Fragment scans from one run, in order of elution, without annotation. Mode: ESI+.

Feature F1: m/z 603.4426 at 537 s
603.4440 | 100 / 427.3514 | 7 / 601.4335 | 4 / 177.1125 | 3

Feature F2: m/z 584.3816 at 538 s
584.3813 | 100 / 558.0191 | 3 / 283.2580 | 2 / 311.3042 | 1 / 181.0824 | 1 / 124.0810 | 1 /
413.9757 | 1

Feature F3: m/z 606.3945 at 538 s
606.3952 | 100 / 603.4454 | 28 / 604.4442 | 8 / 200.9516 | 3 / 283.2669 | 3 / 227.1258 | 2 /
133.0846 | 2 / 177.1107 | 1 / 188.1011 | 1 / 604.3764 | 1 / 365.1898 | 1

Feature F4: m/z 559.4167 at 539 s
559.4174 | 100 / 301.2137 | 15 / 557.3677 | 3 / 133.0832 | 3

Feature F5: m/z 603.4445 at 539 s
603.4448 | 100 / 601.4011 | 13 / 295.1592 | 8 / 427.3594 | 7 / 601.5279 | 6

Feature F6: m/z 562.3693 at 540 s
562.3684 | 100 / 559.4196 | 26 / 560.4206 | 9 / 310.3106 | 6 / 282.2822 | 5 / 559.3664 | 3 /
560.5122 | 2 / 281.2952 | 2 / 311.3166 | 2 / 133.0872 | 2 / 327.3380 | 2 / 158.9616 | 2 /
560.1385 | 2 / 309.3209 | 1 / 559.1283 | 1 / 301.2137 | 1 / 175.0343 | 1 / 283.2792 | 1

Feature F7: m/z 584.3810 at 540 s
584.3812 | 100 / 558.0157 | 5 / 283.2629 | 3 / 581.3794 | 3 / 311.3009 | 2 / 123.0437 | 1

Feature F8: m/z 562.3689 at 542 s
562.3683 | 100 / 559.1302 | 30 / 559.4171 | 29 / 560.1310 | 26 / 560.4158 | 13 / 310.3136 | 9 /
282.2793 | 8 / 311.3082 | 3 / 327.3380 | 3 / 309.3276 | 2 / 559.5316 | 2

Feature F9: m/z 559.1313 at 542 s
559.1304 | 100 / 357.0671 | 7 / 557.4227 | 4 / 356.0714 | 3 / 301.0577 | 3 / 301.2113 | 3 /
556.5367 | 3 / 133.0849 | 3 / 225.0622 | 3

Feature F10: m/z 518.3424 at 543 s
518.3417 | 100 / 515.3950 | 38 / 516.3981 | 22 / 281.0499 | 2 / 516.3474 | 2 / 237.1112 | 2 /
461.3618 | 2

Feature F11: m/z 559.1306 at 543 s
559.1334 | 100 / 357.0680 | 6 / 128.9524 | 5

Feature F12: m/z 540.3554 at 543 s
540.3545 | 100 / 355.0680 | 11 / 282.2791 | 10 / 285.0089 | 10 / 200.9510 | 9 / 223.0637 | 8 /
356.0716 | 5 / 538.5844 | 3 / 281.0514 | 3

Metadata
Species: Homo sapiens
Mass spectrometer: maXis
Study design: Human fecal samples analysed by untargeted LC-MS metabolomics.
Preparation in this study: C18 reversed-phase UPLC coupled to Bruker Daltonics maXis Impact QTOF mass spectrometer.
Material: feces
Method: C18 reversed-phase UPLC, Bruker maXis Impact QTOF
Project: ONR - Human- QTOF
Keywords: human, fecal
